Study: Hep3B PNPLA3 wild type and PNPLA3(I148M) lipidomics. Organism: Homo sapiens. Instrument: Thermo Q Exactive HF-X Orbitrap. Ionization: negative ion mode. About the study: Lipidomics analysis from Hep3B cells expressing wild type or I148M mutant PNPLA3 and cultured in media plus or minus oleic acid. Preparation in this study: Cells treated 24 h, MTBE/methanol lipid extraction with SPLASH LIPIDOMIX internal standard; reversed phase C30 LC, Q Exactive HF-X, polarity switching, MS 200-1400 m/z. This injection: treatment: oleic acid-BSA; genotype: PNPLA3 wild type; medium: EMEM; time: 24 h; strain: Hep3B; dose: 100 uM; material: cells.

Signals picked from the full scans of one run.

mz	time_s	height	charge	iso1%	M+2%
243.1600	910	4.8e4	-	-	-
771.3960	910	4.6e4	-	-	-
852.5742	910	4.3e4	-	-	-
471.4041	910	4.2e4	-	-	-
549.5252	910	4.1e4	-	-	-
1193.7888	910	4.0e4	-	-	-
1204.7932	910	9.2e4	1	90	-
1234.0405	910	8.0e4	1	99	-
271.2279	910	7.6e4	-	-	-
539.5048	910	6.6e4	-	-	-
242.1761	910	6.5e4	-	-	-
579.5723	910	6.2e4	-	-	-
204.9701	910	5.9e4	-	-	-
588.8977	910	5.8e4	-	-	-
748.6190	910	5.8e4	-	-	-
309.1710	910	5.3e4	-	-	-
369.3374	910	5.0e4	-	-	-
739.5550	910	4.6e4	1	66	-
536.8841	910	4.0e4	-	-	-
707.5078	910	3.9e4	-	-	-
683.5281	911	3.6e5	1	42	11
1106.7559	911	1.9e5	1	72	22
1260.0579	911	1.6e5	1	76	-
236.1052	911	1.5e5	-	-	-
473.2825	911	1.4e5	-	-	-
203.0597	911	9.2e4	-	-	-
300.9744	911	9.0e4	-	-	-
336.9416	911	7.8e4	-	-	-
757.6468	911	6.8e4	-	-	-
313.2384	911	6.7e4	-	-	-
681.6182	911	5.9e4	-	-	-
866.6305	911	5.5e4	-	-	-
430.9296	911	5.1e4	-	-	-
576.8631	911	4.8e4	-	-	-
1236.7200	911	4.8e4	-	-	-
521.4939	911	4.6e4	-	-	-
383.3532	911	4.5e4	-	-	-
530.8671	911	4.5e4	-	-	-
250.1086	911	4.2e4	-	-	-
265.1478	911	4.2e4	-	-	-
507.4784	911	4.1e4	-	-	-
567.5361	911	4.0e4	-	-	-
297.1622	911	3.9e4	-	-	-
495.4783	912	3.8e5	1	37	-
509.4937	912	3.0e5	1	47	-
481.3323	912	2.8e5	1	35	-
439.4155	912	2.7e5	1	36	-
701.5841	912	2.4e5	1	44	-
709.6469	912	2.3e5	1	51	-
264.9344	912	2.1e5	-	-	-
523.5094	912	2.0e5	1	38	-
425.4002	912	1.9e5	1	33	-
395.3894	912	1.9e5	1	31	-
537.5251	912	1.8e5	1	42	-
520.9101	912	1.7e5	-	-	-
682.5283	912	1.5e5	-	-	-
294.9520	912	1.5e5	-	-	-
743.5950	912	1.5e5	-	-	-
277.1445	912	1.5e5	-	-	-
551.5410	912	1.3e5	1	36	-
411.3845	912	1.2e5	1	32	-
339.1998	912	1.1e5	-	-	-
846.6697	912	1.1e5	1	32	-
565.5565	912	1.0e5	1	40	-
288.9364	912	1.0e5	-	-	-
511.4732	912	9.4e4	1	40	-
483.4418	912	8.1e4	1	36	-
582.8807	912	8.1e4	-	-	-
440.8887	912	7.8e4	2	36	-
283.2643	912	7.8e4	-	-	-
299.2590	912	7.7e4	-	-	-
754.5762	912	7.7e4	-	-	-
455.4107	912	6.4e4	-	-	-
493.4628	912	6.3e4	-	-	-
462.8800	912	6.2e4	-	-	-
255.2328	912	6.1e4	-	-	-
281.2487	912	6.0e4	-	-	-
285.2071	912	5.9e4	-	-	-
550.8645	912	5.7e4	-	-	-
228.9633	912	5.6e4	-	-	-
733.5237	912	5.6e4	-	-	-
468.8965	912	5.4e4	-	-	-
311.2228	912	5.3e4	-	-	-
1289.0560	912	5.3e4	-	-	-
706.5989	912	5.3e4	-	-	-
488.8934	912	5.2e4	-	-	-
283.1915	912	5.2e4	-	-	-
329.2332	912	5.2e4	-	-	-
479.4470	912	5.2e4	-	-	-
414.8892	912	5.0e4	-	-	-
285.9086	912	5.0e4	-	-	-
525.4704	912	4.9e4	-	-	-
212.8814	912	4.6e4	-	-	-
541.4827	912	4.5e4	-	-	-
398.9122	912	4.3e4	-	-	-
543.4994	912	4.2e4	-	-	-
650.8683	912	4.2e4	-	-	-
527.3379	912	4.0e4	-	-	-
312.1720	912	3.9e4	-	-	-
220.1466	912	3.9e4	-	-	-
402.9845	912	3.9e4	-	-	-
472.9168	912	3.8e4	-	-	-
355.3219	912	3.8e4	-	-	-
1286.0734	913	3.2e5	1	88	49
232.9864	913	3.0e5	-	-	-
655.5077	913	2.9e5	1	48	36
446.9057	913	2.5e5	-	-	-
581.5270	913	2.1e5	1	33	38
452.9227	913	2.0e5	-	-	-
304.9140	913	1.7e5	-	-	-
362.9412	913	1.5e5	1	24	-
708.5474	913	1.3e5	-	-	-
397.3686	913	1.2e5	1	36	-
221.1543	913	1.0e5	-	-	-
332.9219	913	8.6e4	-	-	-
400.9091	913	8.0e4	-	-	-
1007.8972	913	7.8e4	1	69	-
666.5105	913	7.6e4	-	-	-
372.9014	913	7.6e4	-	-	-
1314.0618	913	7.5e4	1	112	39
508.8760	913	7.0e4	-	-	-
394.8920	913	6.6e4	-	-	-
348.9540	913	6.6e4	-	-	-
267.0099	913	6.5e4	-	-	-
1289.8461	913	6.2e4	1	78	-
685.5888	913	5.6e4	-	-	-
811.5329	913	5.1e4	-	-	-
465.4311	913	5.0e4	-	-	-
238.9316	913	4.9e4	-	-	-
257.2121	913	4.7e4	-	-	-
334.9972	913	4.5e4	-	-	-
396.8909	913	4.2e4	-	-	-
257.1758	913	4.0e4	-	-	-
906.6354	914	1.2e5	1	53	-
814.6425	914	1.0e5	1	54	-
404.9291	914	9.3e4	-	-	-
248.8895	914	9.0e4	-	-	-
214.4821	914	8.0e4	-	-	-
513.4514	914	7.0e4	-	-	-
239.0923	914	6.7e4	-	-	-
274.9768	914	5.0e4	-	-	-
248.9796	914	4.5e4	-	-	-
482.8770	914	4.4e4	-	-	-
367.9063	914	4.2e4	-	-	-
296.8931	914	3.9e4	-	-	-
527.4668	915	1.9e5	-	-	-
514.8927	915	1.5e5	-	-	-
368.9614	915	1.4e5	-	-	-
702.5460	915	1.3e5	1	50	-
765.5696	915	1.1e5	1	43	-
485.4197	915	8.2e4	-	-	-
297.2433	915	7.2e4	-	-	-
826.5592	915	6.9e4	1	47	-
727.5993	915	6.5e4	1	60	-
269.2122	915	6.2e4	-	-	-
795.4123	915	5.7e4	1	68	76
761.6052	915	5.2e4	-	-	-
457.3885	915	5.0e4	-	-	-
773.6413	915	5.0e4	-	-	-
306.9190	915	4.9e4	-	-	-
247.8195	915	4.5e4	-	-	-
474.2859	915	4.4e4	-	-	-
857.6107	915	4.2e4	-	-	-
651.5764	915	4.1e4	-	-	-
1395.8702	915	4.1e4	1	90	-
329.0326	916	2.3e5	-	-	-
499.4355	916	1.9e5	1	33	-
555.4985	916	1.3e5	1	50	-
248.9480	916	9.1e4	-	-	-
1084.7124	916	8.2e4	1	66	-
611.5627	916	7.9e4	-	-	-
744.5971	916	7.4e4	-	-	-
211.0972	916	6.8e4	-	-	-
409.3112	916	5.6e4	-	-	-
593.5881	916	4.7e4	-	-	-
656.8856	916	4.4e4	-	-	-
618.8516	916	4.3e4	-	-	-
1208.7901	916	4.1e4	-	-	-
229.1443	916	4.0e4	-	-	-
596.5627	917	1.4e5	-	-	-
864.5744	917	6.1e4	1	88	-
970.7199	917	5.9e4	1	83	-
1068.6875	918	8.2e4	1	75	24
229.9055	918	4.4e4	-	-	-
894.6234	919	4.3e4	-	-	-
821.6124	919	3.8e4	-	-	-
768.5976	920	7.3e4	-	-	-
664.5504	920	5.0e4	-	-	-
869.6782	920	1.1e5	-	-	-
1187.7506	920	1.1e5	1	85	32
824.6634	920	8.7e4	1	47	-
938.6559	920	8.1e4	1	55	-
700.6103	920	5.2e4	1	59	-
1032.7211	921	1.7e5	1	66	32
673.4817	921	1.2e5	-	-	-
839.6188	921	6.3e4	-	-	-
872.6375	921	6.3e4	-	-	-
737.5815	921	5.9e4	-	-	-
820.5890	922	9.3e4	1	64	-
1534.8976	922	4.0e4	1	84	-
271.0160	923	2.2e5	-	-	-
875.6866	923	5.1e4	1	65	-
314.1123	923	4.1e4	-	-	-
844.5977	924	8.7e4	-	-	-
224.8799	924	6.2e4	-	-	-
218.8776	925	5.2e4	-	-	-
859.5869	926	1.7e5	1	66	-
886.6364	926	5.6e4	-	-	-
846.6237	927	2.6e5	1	51	-
212.9105	927	2.1e5	-	-	-
914.5510	927	4.3e4	-	-	-
953.6199	927	4.0e4	-	-	-
1246.7650	928	1.3e5	1	70	42
1255.7713	928	6.6e4	1	58	-
214.4806	928	5.0e4	-	-	-
650.5171	928	4.4e4	-	-	-
762.6014	929	1.9e5	1	55	43
840.6580	929	1.4e5	1	49	-
816.6123	929	9.9e4	-	-	-
846.5634	929	8.5e4	1	62	-
1058.6973	929	7.3e4	1	55	-
944.7039	929	6.8e4	1	63	-
1132.7721	929	5.9e4	1	61	-
1437.8444	929	5.5e4	1	74	-
629.4434	929	4.6e4	-	-	-
1141.8439	929	3.9e4	-	-	-
1369.8570	930	3.0e5	1	72	38
808.5868	930	2.2e5	1	46	-
618.5830	930	1.6e5	1	37	-
1331.8174	930	1.2e5	1	94	25
908.6429	930	5.6e4	1	46	-
825.6341	930	4.6e4	-	-	-
595.3251	930	4.2e4	-	-	-
681.5793	931	2.5e5	1	47	-
654.5600	931	2.5e5	-	-	-
678.6043	931	2.4e5	1	60	15
820.6064	931	7.0e4	-	-	-
230.9314	931	5.6e4	-	-	-
868.6049	931	5.5e4	-	-	-
657.5632	931	4.6e4	-	-	-
848.6209	932	8.1e4	1	52	-
958.6275	932	7.3e4	1	44	-
719.5869	932	6.1e4	-	-	-
919.6282	932	5.7e4	-	-	-
244.9005	932	5.4e4	-	-	-
861.5924	932	4.8e4	-	-	-
690.5658	933	2.7e5	1	38	8
622.5781	933	2.5e5	1	46	11
730.5763	934	8.8e4	1	48	-
234.9292	934	5.9e4	-	-	-
628.5442	934	2.6e5	1	40	30
655.5633	934	2.2e5	1	44	-
592.5670	934	1.3e5	1	42	-
752.5511	934	1.3e5	1	46	-
214.4838	934	5.2e4	-	-	-
945.6444	934	5.1e4	1	51	-
1044.8560	936	4.0e4	-	-	-
1192.7937	938	1.8e5	1	67	-
867.6322	938	6.6e4	-	-	-
430.0691	938	5.2e4	-	-	-
1052.6928	939	3.8e5	1	68	34
769.6234	939	3.5e5	1	58	-
715.6264	940	1.7e5	-	-	-
1154.7782	940	1.4e5	1	94	-
912.6504	940	8.1e4	-	-	-
500.4384	940	5.7e4	-	-	-
866.6285	941	1.1e5	-	-	-
810.6012	941	8.8e4	-	-	-
690.9292	941	7.5e4	-	-	-
685.3467	941	7.4e4	-	-	-
695.9220	941	7.2e4	-	-	-
808.6663	942	3.2e5	1	48	-
693.6515	942	2.7e5	-	-	-
764.6031	942	2.4e5	1	54	-
696.6147	942	2.3e5	1	39	-
214.4808	942	1.6e5	-	-	-
720.5773	942	1.5e5	1	53	-
485.4199	942	9.5e4	-	-	-
647.4662	942	9.2e4	-	-	-
1007.8985	942	8.2e4	-	-	-
703.5904	942	7.4e4	-	-	-
411.3843	942	7.2e4	-	-	-
910.6524	942	5.7e4	-	-	-
482.3357	942	5.6e4	-	-	-
215.1285	942	4.8e4	-	-	-
758.2036	942	4.3e4	-	-	-
652.5890	943	2.3e5	1	58	-
776.6410	943	1.9e5	-	-	-
743.5952	943	1.6e5	1	48	-
678.5490	943	1.2e5	-	-	-
1039.6427	943	1.0e5	1	87	-
989.6389	943	9.4e4	1	90	-
796.5872	943	8.6e4	-	-	-
829.5910	943	7.2e4	-	-	-
757.6477	943	7.1e4	-	-	-
1668.3488	943	7.0e4	-	-	-
214.4245	943	6.9e4	-	-	-
1061.6375	944	2.9e5	1	78	-
592.5676	944	1.8e5	-	-	-
942.6452	944	1.3e5	1	44	-
915.6342	944	1.2e5	1	54	-
206.9722	944	1.1e5	-	-	-
297.1529	944	9.7e4	-	-	-
1029.8716	944	9.4e4	-	-	-
1197.6112	944	8.8e4	-	-	-
214.4188	944	8.2e4	-	-	-
1806.3238	944	7.7e4	1	91	-
674.4849	944	6.3e4	-	-	-
1107.6301	944	6.3e4	-	-	-
271.2280	944	4.4e4	-	-	-
847.6480	944	2.8e5	1	50	40
777.6353	944	2.8e5	1	55	-
874.6675	944	2.2e5	1	52	-
1055.6203	944	2.0e5	1	84	-
971.6560	944	1.8e5	1	71	37
694.6555	944	1.6e5	-	-	-
857.2130	944	1.5e5	1	65	-
1123.6077	944	1.3e5	-	-	-
850.4043	944	1.3e5	-	-	-
865.0402	944	1.3e5	-	-	-
1009.6240	944	1.2e5	-	-	-
858.1588	944	8.9e4	-	-	-
754.5768	944	7.6e4	-	-	-
302.8300	944	7.0e4	-	-	-
795.5904	944	6.8e4	-	-	-
207.0883	944	6.6e4	-	-	-
791.6102	944	5.4e4	-	-	-
1192.5991	944	4.2e4	-	-	-
815.6038	945	3.5e5	-	-	-
1095.8538	945	3.0e5	1	70	31
709.6463	945	2.5e5	1	70	-
769.5712	945	2.0e5	-	-	-
761.6393	945	1.9e5	1	41	-
649.5134	945	1.4e5	-	-	-
858.5809	945	1.4e5	-	-	-
943.7119	945	1.3e5	-	-	-
909.6893	945	1.2e5	1	57	-
236.1051	945	9.4e4	-	-	-
702.5873	945	8.3e4	-	-	-
866.0540	945	8.0e4	-	-	-
851.3973	945	7.6e4	-	-	-
539.5045	945	7.6e4	-	-	-
983.6207	945	6.2e4	-	-	-
227.0921	945	6.0e4	-	-	-
214.6699	945	5.7e4	-	-	-
244.9852	946	1.3e5	-	-	-
1008.9003	946	7.0e4	-	-	-
462.3225	946	6.2e4	-	-	-
513.4513	946	5.4e4	-	-	-
214.6751	946	5.1e4	-	-	-
792.6134	947	1.9e5	-	-	-
941.6377	947	1.8e5	-	-	-
811.5826	947	1.6e5	1	53	-
1738.3386	947	1.2e5	1	124	-
1010.6318	947	6.3e4	-	-	-
677.5449	948	2.2e5	-	-	-
1129.6237	948	1.4e5	1	65	-
473.2822	948	1.4e5	-	-	-
239.0922	948	7.7e4	-	-	-
1124.6124	948	7.6e4	-	-	-
841.6256	948	7.3e4	-	-	-
866.5894	949	3.1e5	1	57	-
995.6561	949	1.6e5	-	-	-
983.8406	949	1.2e5	1	56	-
1051.8264	949	9.0e4	-	-	-
1585.2629	949	8.0e4	1	94	-
977.6773	949	7.0e4	-	-	-
650.5173	949	5.6e4	-	-	-
440.4189	949	5.1e4	-	-	-
359.0708	949	5.1e4	-	-	-
727.5989	949	4.8e4	-	-	-
840.5740	950	3.1e5	1	55	-
481.3322	950	1.4e5	-	-	-
908.5626	950	1.0e5	-	-	-
294.1792	950	6.5e4	-	-	-
1191.5941	950	6.4e4	-	-	-
1611.2789	950	5.6e4	1	104	-
297.1621	950	5.6e4	-	-	-
567.5360	950	4.4e4	-	-	-
271.2279	950	3.9e4	-	-	-
934.5774	951	8.9e4	-	-	-
744.5538	951	4.9e4	-	-	-
229.1078	951	4.6e4	-	-	-
778.5626	952	1.2e5	-	-	-
1399.8651	952	1.1e5	1	90	-
1234.7640	952	1.1e5	1	93	-
670.5997	952	7.6e4	-	-	-
654.5600	953	3.1e5	1	41	33
1120.7745	953	5.7e4	-	-	-
681.5789	953	3.2e5	1	40	-
691.5676	953	1.6e5	1	63	-
746.5706	953	1.4e5	1	60	-
1409.8876	953	1.3e5	1	97	-
738.5862	953	1.1e5	-	-	-
779.5671	953	1.1e5	-	-	-
474.2856	953	5.5e4	-	-	-
285.2071	953	5.0e4	-	-	-
815.5632	953	4.0e4	-	-	-
870.6223	954	3.8e5	-	-	-
782.6518	954	1.9e5	1	46	-
